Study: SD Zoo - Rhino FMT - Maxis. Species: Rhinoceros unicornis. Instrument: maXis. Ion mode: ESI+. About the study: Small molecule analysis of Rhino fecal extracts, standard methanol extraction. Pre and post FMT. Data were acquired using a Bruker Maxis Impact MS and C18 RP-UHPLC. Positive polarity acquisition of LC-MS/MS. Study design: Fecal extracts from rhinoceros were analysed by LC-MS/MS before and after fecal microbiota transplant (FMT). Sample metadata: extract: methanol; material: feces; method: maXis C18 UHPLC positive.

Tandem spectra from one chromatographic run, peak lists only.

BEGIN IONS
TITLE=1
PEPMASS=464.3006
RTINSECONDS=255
464.3031 999
462.2688 76
136.0616 70
152.0554 69
171.1158 49
123.0831 41
292.1913 40
178.0861 40
137.0636 35
81.0677 35
206.0963 34
241.0387 33
461.2879 33
250.1723 32
293.1329 31
429.2871 31
145.1038 31
188.1079 31
244.1289 30
187.1126 29
444.2572 29
END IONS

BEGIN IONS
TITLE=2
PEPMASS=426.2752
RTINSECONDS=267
301.1945 999
426.2769 529
302.1948 267
272.1501 130
126.0916 117
300.1870 101
144.1035 93
123.0423 68
123.0804 67
226.0942 62
93.0708 61
107.0838 58
352.2451 58
410.2883 56
159.1180 55
303.1667 55
223.0952 54
167.1104 53
150.0976 52
195.1377 52
410.2455 51
424.3075 51
180.1042 49
237.1130 48
119.0890 47
185.1412 46
193.0864 46
315.1509 46
END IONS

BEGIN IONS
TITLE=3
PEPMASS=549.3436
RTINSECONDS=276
300.1844 999
299.1761 470
549.3427 294
301.1879 233
425.2681 172
424.2590 135
426.2747 56
END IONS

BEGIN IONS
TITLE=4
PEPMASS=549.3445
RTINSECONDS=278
300.1845 999
299.1767 454
549.3428 254
301.1880 227
425.2655 155
424.2612 109
426.2716 54
END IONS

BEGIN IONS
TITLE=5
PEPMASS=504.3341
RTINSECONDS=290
504.3318 999
386.2700 117
404.2832 113
123.0806 85
187.1513 70
171.1197 69
173.1368 69
175.1140 66
502.3096 65
123.0428 63
136.0868 63
259.1718 61
405.2761 60
161.1327 59
285.1953 57
251.1667 56
135.0846 52
133.1033 49
151.0775 47
205.1606 47
485.2925 47
277.1442 45
212.1599 44
311.1418 44
171.0825 43
140.0724 43
123.1195 42
225.1261 41
END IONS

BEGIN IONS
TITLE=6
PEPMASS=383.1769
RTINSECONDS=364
381.2617 999
121.0648 987
195.0996 821
255.1234 771
95.0873 759
209.0803 759
123.0819 709
179.0692 703
109.1012 636
167.0705 604
179.0345 555
323.1545 530
150.0994 506
137.0961 493
239.0711 493
125.0623 475
END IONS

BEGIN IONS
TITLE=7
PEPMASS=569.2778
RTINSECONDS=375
569.2760 999
567.2631 130
531.3061 78
123.0402 68
497.2960 67
137.0579 58
509.3210 56
189.0464 48
325.1596 47
181.0854 44
237.1084 43
251.1280 37
295.1510 34
195.1081 34
271.1116 34
533.3134 33
121.0620 31
482.2458 31
498.3002 30
525.2971 29
523.2356 29
219.0988 28
323.1537 28
541.2919 27
265.1074 27
566.3990 27
567.2152 26
END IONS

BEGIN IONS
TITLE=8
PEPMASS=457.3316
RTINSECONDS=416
457.3270 999
455.3138 160
121.1015 153
229.1961 150
173.1307 146
145.1030 126
133.1034 125
187.1505 111
135.1186 104
237.1107 103
241.1978 103
159.1191 89
175.1466 87
107.0867 83
123.0449 77
149.1326 77
295.1549 75
147.1181 74
201.1656 73
161.1329 72
181.0818 71
105.0703 71
269.1359 68
171.1198 66
193.0822 65
121.0638 64
189.1627 63
230.2009 63
END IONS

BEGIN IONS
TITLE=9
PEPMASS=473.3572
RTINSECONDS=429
187.1483 999
133.1023 931
119.0852 922
121.1010 811
173.1349 808
437.3466 792
227.1843 727
147.1169 552
154.0909 545
241.1935 516
161.1332 513
109.1028 500
253.1422 467
249.1928 435
177.1295 428
199.1527 422
214.1689 419
191.1448 399
97.0680 393
93.0725 380
107.0837 376
137.0577 376
245.1907 373
257.1902 373
157.1022 370
471.3425 370
123.0823 357
229.1960 354
END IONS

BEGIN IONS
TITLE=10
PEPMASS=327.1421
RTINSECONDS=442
186.2222 999
184.2081 230
123.0814 213
187.2288 199
183.0625 197
137.0591 170
193.0863 152
121.0661 147
213.0449 137
255.1214 135
125.0592 134
267.1213 125
77.0072 121
109.0684 119
179.0720 115
165.0921 110
109.1048 108
139.0063 96
END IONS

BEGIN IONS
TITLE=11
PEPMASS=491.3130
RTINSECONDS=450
488.3649 999
491.3149 439
489.3670 148
193.0850 61
211.0935 61
137.0604 58
165.0526 56
165.9074 55
END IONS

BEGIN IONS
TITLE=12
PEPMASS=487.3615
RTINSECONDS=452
487.3615 999
209.0807 63
485.3128 50
237.1144 48
181.0871 46
141.0524 45
123.0425 42
283.1151 29
295.1562 28
111.0446 27
179.1100 27
80.9485 25
END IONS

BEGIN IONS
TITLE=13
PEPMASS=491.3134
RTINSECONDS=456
491.3139 999
488.3648 54
489.3166 50
489.3607 40
123.0835 32
211.0928 30
235.1322 27
489.2636 27
133.1017 26
137.0569 26
181.0889 25
END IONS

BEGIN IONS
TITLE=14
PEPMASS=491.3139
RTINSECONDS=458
491.3132 999
211.0945 49
197.0801 48
123.0432 47
488.3668 45
123.0842 44
223.0929 41
489.3815 38
153.0517 37
431.2927 35
END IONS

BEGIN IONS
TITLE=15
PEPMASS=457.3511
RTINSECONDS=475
457.3494 999
123.0421 266
137.0568 156
209.0796 122
195.1022 114
197.0770 113
181.0847 108
165.0921 103
237.1082 94
163.0800 89
267.1257 87
211.0941 83
329.1595 78
455.2231 78
325.1617 75
179.0676 70
192.1078 69
255.1182 69
193.1178 66
367.1694 60
251.1241 60
183.0606 59
215.0689 59
135.0789 58
269.1343 58
138.0658 55
END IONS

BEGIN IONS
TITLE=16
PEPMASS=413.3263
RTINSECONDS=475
413.3248 999
209.0818 187
223.0948 160
255.1203 60
109.1015 59
133.0994 58
119.0883 56
137.0564 55
END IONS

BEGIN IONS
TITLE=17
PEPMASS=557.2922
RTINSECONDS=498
237.1104 999
181.0843 845
355.0730 830
195.1002 813
299.0651 635
197.0823 511
281.0476 511
209.0781 508
223.0644 489
356.0728 469
255.1179 454
555.2748 452
295.1504 442
151.0735 405
123.0418 403
357.0681 396
137.0590 383
193.0858 376
311.1456 369
309.1383 347
225.0483 344
239.1277 330
285.0121 320
267.0009 318
293.1392 303
224.0636 293
323.1527 293
307.1506 291
END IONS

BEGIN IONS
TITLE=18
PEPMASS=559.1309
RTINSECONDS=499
559.1320 999
181.0856 125
123.0439 112
237.1065 72
309.1629 67
209.0788 64
223.0957 56
295.1523 51
211.0928 49
255.1243 43
197.0826 41
221.1171 37
301.2120 37
271.1139 36
369.1947 36
427.2300 33
235.1308 33
253.1139 33
357.0724 33
557.4252 32
353.1902 32
193.0854 31
337.1588 31
255.1608 30
279.1197 29
361.2365 29
195.0953 27
END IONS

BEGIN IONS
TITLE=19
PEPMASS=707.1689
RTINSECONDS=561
707.1716 999
123.0426 99
181.0871 97
179.0690 74
385.1837 74
295.1531 71
255.1223 70
265.1045 58
425.2147 53
383.1679 51
253.1429 47
237.1142 47
705.3572 47
293.1347 46
137.0610 45
151.0723 45
399.1956 44
329.1595 44
369.1917 40
123.0795 39
311.1850 39
193.0847 38
337.1564 38
361.0255 38
200.9557 37
401.1677 37
341.1570 37
403.1946 35
END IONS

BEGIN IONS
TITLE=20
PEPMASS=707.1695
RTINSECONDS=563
707.1688 999
197.0804 79
295.1491 52
181.0836 51
195.0999 49
253.1048 49
705.3722 48
385.1841 46
123.0428 45
356.0762 44
329.1613 40
237.1095 39
255.1198 38
249.1112 33
164.0819 29
183.0667 29
267.1240 28
357.0607 28
367.1727 28
341.1612 28
311.1470 27
369.1894 27
209.0791 24
343.1771 22
193.0880 21
401.2133 21
223.0891 21
365.1882 21
END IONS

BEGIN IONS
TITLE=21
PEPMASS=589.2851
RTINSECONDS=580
587.5475 999
123.0421 256
329.1616 250
181.0840 220
193.0849 220
195.1004 186
211.0955 180
197.0805 162
311.1487 142
255.1224 138
137.0573 132
269.1348 115
179.0682 108
587.4912 104
221.1165 99
184.8893 96
253.1059 91
237.1118 89
271.1161 79
327.1419 73
209.0815 73
295.1508 73
239.1243 72
385.1814 72
325.1665 69
309.1653 65
165.0543 63
339.1321 62
END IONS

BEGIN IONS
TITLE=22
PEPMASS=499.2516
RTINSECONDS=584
237.1111 999
123.0422 619
195.1011 482
181.0845 480
179.0684 392
137.0576 374
223.0947 324
235.1316 308
369.1863 307
309.1695 300
197.0786 290
251.1264 272
255.1204 260
311.1485 242
295.1543 226
497.2711 210
193.0854 205
209.0811 195
177.0881 169
293.1359 167
219.0997 133
239.0893 129
253.1013 127
183.0662 125
121.0622 122
267.1228 117
151.0710 114
239.1294 112
END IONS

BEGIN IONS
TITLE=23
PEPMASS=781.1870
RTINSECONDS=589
781.1832 999
137.0571 84
123.0419 77
311.1479 71
255.1244 65
211.0976 65
237.1120 65
223.0945 58
209.0791 55
357.0686 53
195.1018 47
381.1868 43
197.0785 40
235.1312 37
367.1761 36
385.1886 36
267.1199 32
193.0840 31
207.0976 31
337.1625 31
473.2357 29
238.1150 29
283.1130 29
439.2276 29
779.3868 28
329.1571 28
409.2261 27
399.1907 26
END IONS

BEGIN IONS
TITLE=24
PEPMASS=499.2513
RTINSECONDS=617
237.1120 999
123.0418 920
181.0838 692
295.1536 607
195.0995 495
137.0581 443
193.0844 429
179.0687 371
197.0783 353
309.1673 345
311.1469 339
235.1301 278
369.1859 267
255.1180 228
251.1243 227
267.1212 219
253.1442 210
165.0527 209
177.0886 208
121.0632 203
497.2677 199
499.2463 198
179.1049 190
209.0797 187
283.1165 177
239.1269 173
163.0745 170
221.1142 167
END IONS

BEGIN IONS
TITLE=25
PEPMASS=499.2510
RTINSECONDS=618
237.1112 999
123.0431 928
181.0841 625
195.1014 435
137.0580 394
295.1510 389
193.0841 387
255.1202 321
235.1320 309
197.0797 304
497.2719 289
179.0694 270
223.0952 251
309.1685 240
251.1268 218
179.1059 207
369.1913 206
121.0632 201
177.0905 183
253.1058 182
209.0814 181
158.9650 174
163.0738 155
497.2378 154
499.2484 153
267.1221 139
311.1499 138
221.1160 135
END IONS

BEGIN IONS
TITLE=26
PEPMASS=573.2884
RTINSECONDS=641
123.0425 999
237.1117 604
195.0999 596
181.0858 516
197.0803 493
295.1527 470
137.0579 395
255.1227 387
311.1484 375
239.0901 283
573.2911 281
313.1677 249
329.1591 238
209.0793 237
223.0922 222
179.0682 203
175.0352 173
283.1168 173
327.1439 169
251.1280 164
121.0655 160
281.1376 157
293.1325 151
193.0860 151
571.3073 146
221.1171 144
253.1393 137
443.2263 136
END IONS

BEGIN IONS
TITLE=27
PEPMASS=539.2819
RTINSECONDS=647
237.1113 999
123.0433 734
181.0842 600
295.1539 591
195.0998 539
193.0858 442
539.2798 371
311.1477 364
353.1938 356
223.0948 324
267.1221 314
251.1258 306
179.1054 267
277.1411 254
282.2815 254
235.1349 249
295.1224 233
293.1372 224
132.9894 223
163.0734 222
293.1738 222
179.0694 220
137.0594 217
177.0917 214
337.1623 212
537.2493 208
537.2980 206
209.0799 202
END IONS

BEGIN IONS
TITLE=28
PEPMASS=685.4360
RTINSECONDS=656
685.4366 999
181.0844 46
123.0417 39
237.1092 36
195.1011 35
255.1198 32
295.1523 30
329.1591 30
381.1880 29
369.1927 29
385.1840 27
226.9519 26
325.1641 25
193.0847 24
137.0564 24
209.0830 21
267.1216 20
251.1281 20
323.1501 20
341.1551 19
235.1297 19
367.1715 17
281.1349 16
177.0885 16
197.0789 15
367.2099 15
216.9214 15
327.1772 15
END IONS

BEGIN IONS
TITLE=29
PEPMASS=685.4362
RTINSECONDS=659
685.4366 999
123.0424 20
197.0797 19
369.1902 17
255.1215 15
137.0586 14
381.1906 13
195.1004 13
181.0868 13
341.1561 12
216.9217 11
237.1098 11
193.0871 11
209.0795 11
226.9527 10
251.1286 10
325.1631 10
311.1498 9
183.0632 9
323.1491 9
295.1539 8
253.1043 8
329.1584 8
177.0890 7
309.1681 7
383.1677 7
267.1206 7
379.1811 6
END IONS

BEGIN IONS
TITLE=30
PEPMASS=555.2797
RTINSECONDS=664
237.1105 999
123.0427 799
181.0846 657
295.1500 559
251.1259 491
137.0572 418
216.9245 398
195.1004 382
209.0811 374
179.0693 372
197.0785 331
309.1678 325
365.1916 306
193.0849 296
235.1302 296
158.9643 296
555.2870 293
223.0948 285
226.9520 281
311.1484 281
90.9772 277
293.1372 274
239.1281 272
553.2846 263
255.1222 241
279.1214 240
351.1828 232
253.1416 230
END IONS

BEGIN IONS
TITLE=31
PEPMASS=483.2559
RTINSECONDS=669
237.1101 999
123.0426 767
181.0842 710
295.1536 640
195.0994 407
179.0691 374
137.0579 365
481.2487 327
235.1298 301
223.0948 296
251.1257 293
197.0800 285
209.0808 239
353.1936 231
139.0725 230
483.2578 230
193.0847 221
309.1332 213
351.1786 185
177.0901 183
209.1132 176
253.1410 174
221.1199 170
423.2323 168
279.1589 167
238.1129 162
179.1038 153
293.1372 152
END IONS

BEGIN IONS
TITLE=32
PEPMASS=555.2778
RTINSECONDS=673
181.0836 999
123.0421 810
237.1103 753
295.1525 511
193.0839 452
251.1269 406
137.0566 396
195.0998 391
226.9506 374
311.1459 373
309.1666 370
197.0804 368
209.0772 353
158.9647 321
179.0670 291
223.0925 288
251.0904 271
553.2661 270
221.1145 262
313.1620 252
253.1038 250
351.1756 242
553.3039 234
216.9238 220
323.1486 216
255.1183 210
90.9760 206
179.1058 194
END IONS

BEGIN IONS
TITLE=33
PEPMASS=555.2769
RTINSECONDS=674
123.0419 999
181.0840 949
237.1100 722
295.1522 659
195.0994 604
251.1250 507
193.0815 367
311.1455 356
209.0797 348
309.1658 344
223.0939 318
137.0576 280
553.2982 279
197.0769 259
235.1323 253
555.2840 251
325.1660 230
177.0892 227
216.9251 219
293.1385 217
351.1777 217
255.1198 216
226.9502 206
158.9657 203
253.1047 198
221.1155 189
179.0671 188
267.1231 187
END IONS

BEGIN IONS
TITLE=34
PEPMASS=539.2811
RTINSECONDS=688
282.2800 999
123.0422 739
237.1105 616
181.0845 572
195.1012 526
295.1526 436
251.1252 404
137.0579 351
209.0791 350
193.0838 345
197.0799 321
537.2582 319
539.2785 309
293.1370 295
235.1314 294
200.9538 277
223.0962 268
283.2856 224
311.1515 220
277.1420 219
235.0956 219
267.1204 209
299.3087 204
353.2014 204
265.1058 181
255.1212 179
281.2972 166
177.0911 162
END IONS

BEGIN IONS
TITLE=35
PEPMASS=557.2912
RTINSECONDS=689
123.0437 999
295.1526 933
181.0835 753
237.1105 669
195.1004 649
179.0692 590
177.0896 493
193.0841 442
226.9516 401
557.2980 400
209.0798 398
251.1263 398
223.0934 389
235.1324 356
158.9667 353
555.3077 338
179.1049 322
239.1280 316
197.0805 312
325.1638 299
239.0900 286
311.1476 286
255.1204 277
211.0967 275
253.1043 269
555.2777 262
369.1854 240
90.9760 228
END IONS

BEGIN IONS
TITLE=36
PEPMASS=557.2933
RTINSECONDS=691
123.0423 999
237.1108 632
181.0834 627
251.1251 486
209.0809 462
311.1470 460
158.9662 449
295.1530 445
195.0993 440
197.0809 428
179.0689 428
193.0851 415
137.0575 332
226.9517 320
211.0925 298
223.0940 298
235.1306 298
557.2897 287
555.2847 276
177.0888 275
555.3018 271
329.1594 263
253.1049 260
253.1414 254
239.1247 238
216.9235 228
309.1693 223
267.1207 220
END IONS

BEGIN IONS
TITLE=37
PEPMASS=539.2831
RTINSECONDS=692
282.2804 999
237.1112 979
295.1525 872
123.0423 782
195.1010 777
181.0856 580
251.1266 537
539.2775 504
193.0833 395
209.0802 387
137.0584 368
537.2581 347
179.0702 343
223.0951 334
537.2996 331
235.1313 286
158.9659 269
337.1624 258
253.1367 250
293.1359 227
351.1794 226
309.1708 225
353.1909 224
299.3061 217
283.2816 215
163.0727 212
267.1205 212
365.1974 192
END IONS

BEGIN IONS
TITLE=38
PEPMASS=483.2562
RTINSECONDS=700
237.1101 999
123.0417 669
295.1504 635
181.0832 540
195.0996 518
179.0696 381
209.0801 307
235.1294 303
251.1245 301
483.2591 290
351.1783 251
193.0846 248
223.0955 243
197.0811 241
481.2745 235
481.2419 210
221.1172 185
423.2375 180
239.0922 179
293.1343 175
353.1937 173
209.1165 171
137.0587 167
255.1205 164
238.1151 149
293.1744 139
235.0939 135
179.1053 132
END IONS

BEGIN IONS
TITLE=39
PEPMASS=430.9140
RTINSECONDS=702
158.9651 999
90.9778 899
226.9520 444
123.0425 418
209.0792 386
429.3116 231
295.1122 178
181.0830 151
197.0789 150
137.0597 130
179.0679 124
132.9877 122
295.1541 118
223.0978 110
255.1240 108
237.1127 107
121.0628 103
375.2132 98
283.1135 91
251.1276 89
428.2986 89
428.2356 87
103.0143 86
375.2492 86
429.1982 83
156.9890 82
159.0400 75
207.1008 72
END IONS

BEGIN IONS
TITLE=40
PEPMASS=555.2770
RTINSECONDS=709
237.1108 999
181.0855 864
123.0421 797
295.1521 754
195.1004 676
251.1253 637
209.0780 534
179.0677 514
197.0815 474
311.1461 470
193.0860 404
158.9648 385
137.0567 370
226.9530 353
255.1232 348
267.1191 336
179.1059 323
351.1777 323
177.0897 292
555.2764 273
223.0928 268
553.2938 267
307.1501 257
221.1149 244
337.1633 238
253.1037 233
163.0743 230
121.0638 214
END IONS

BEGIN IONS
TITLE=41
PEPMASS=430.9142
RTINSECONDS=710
158.9646 999
90.9773 782
226.9521 391
123.0429 342
375.2195 150
429.3161 147
223.0948 144
295.1521 143
237.1117 116
181.0802 110
295.1187 107
209.0801 100
183.0634 98
255.1221 94
179.0686 93
267.1226 90
429.2521 83
239.0891 80
132.9875 77
297.1330 76
363.1747 76
296.1550 74
371.2541 74
161.0197 73
156.9875 72
121.0655 70
197.0779 69
189.0510 66
END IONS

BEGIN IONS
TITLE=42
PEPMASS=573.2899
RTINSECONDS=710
123.0424 999
197.0788 741
237.1107 620
181.0845 579
195.1004 448
295.1548 434
137.0582 416
329.1575 385
179.0683 372
255.1216 350
209.0786 341
269.1349 279
311.1485 274
251.1268 251
383.2004 222
571.3012 219
267.1195 217
223.0966 215
573.2886 214
309.1668 212
211.0963 211
251.0926 209
253.1014 199
183.0634 186
571.2698 183
179.1050 183
325.1601 168
193.0829 166
END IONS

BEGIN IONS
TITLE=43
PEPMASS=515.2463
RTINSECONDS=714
123.0422 999
181.0837 600
237.1108 507
197.0788 451
195.0993 419
255.1214 397
295.1528 340
137.0585 328
211.0959 309
325.1646 292
177.0897 288
251.1271 287
253.1056 260
253.1441 237
513.2724 234
209.0780 202
179.0670 201
269.1368 196
193.0842 193
311.1437 193
175.0330 187
512.5056 178
121.0606 174
183.0640 171
369.1852 149
283.1157 139
223.0982 129
267.1198 129
END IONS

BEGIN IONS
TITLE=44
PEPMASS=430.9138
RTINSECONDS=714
158.9647 999
90.9775 688
226.9515 280
209.0798 215
123.0409 186
197.0773 136
181.0847 134
137.0586 104
211.0947 104
179.0660 87
224.1033 81
429.3096 79
255.1207 75
267.1191 75
183.0625 73
297.1288 73
132.9875 66
207.1013 66
375.2458 65
223.0943 59
295.1512 57
428.3110 57
375.1902 55
269.1350 53
237.1096 52
156.9904 51
295.1148 48
195.0916 47
END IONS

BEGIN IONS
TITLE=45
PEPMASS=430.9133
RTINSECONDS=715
158.9637 999
90.9772 862
226.9516 498
123.0425 475
429.3234 156
197.0786 152
209.0775 142
375.2124 134
237.1122 104
295.1547 104
195.1005 102
255.1171 98
429.2374 94
223.0946 92
181.0854 89
132.9870 87
295.1113 78
373.2366 76
235.0912 75
168.9867 70
267.1244 70
297.1259 69
256.1229 68
179.0645 66
184.0696 63
179.1042 60
221.1120 60
137.0568 59
END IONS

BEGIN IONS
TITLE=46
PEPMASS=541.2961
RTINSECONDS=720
237.1116 999
123.0429 856
195.0994 638
181.0855 622
295.1508 507
197.0788 379
235.1323 360
541.3009 355
179.0695 338
539.2823 296
293.1378 291
351.1797 258
223.0952 257
137.0576 255
209.0796 253
165.0527 243
193.0859 243
179.1038 233
267.1192 231
337.1628 231
200.9524 228
251.1242 221
277.1451 204
309.1640 203
158.9657 197
411.2325 191
253.1438 190
353.1898 189
END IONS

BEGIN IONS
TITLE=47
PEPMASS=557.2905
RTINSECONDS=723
123.0421 999
181.0841 806
295.1511 611
195.1005 561
237.1104 508
197.0790 471
226.9518 430
255.1211 409
137.0579 394
158.9654 372
251.1259 370
235.1321 305
557.2952 305
555.2977 286
179.0698 251
351.1758 232
223.0951 230
309.1693 222
253.1414 219
193.0848 208
90.9775 205
309.1338 200
253.1060 198
311.1497 196
293.1363 193
216.9246 182
297.1328 171
427.2290 164
END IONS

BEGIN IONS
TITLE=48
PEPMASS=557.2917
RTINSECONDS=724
237.1099 999
295.1530 916
123.0418 888
181.0861 843
195.0982 655
255.1224 610
158.9658 572
226.9511 539
351.1766 493
197.0793 486
251.1283 473
193.0850 452
235.1301 444
209.0795 382
253.1428 348
309.1625 331
555.3172 330
216.9249 328
179.0694 323
211.0948 319
239.1272 299
367.2103 289
353.1935 277
295.1137 267
555.2808 264
311.1494 263
179.1048 262
293.1385 251
END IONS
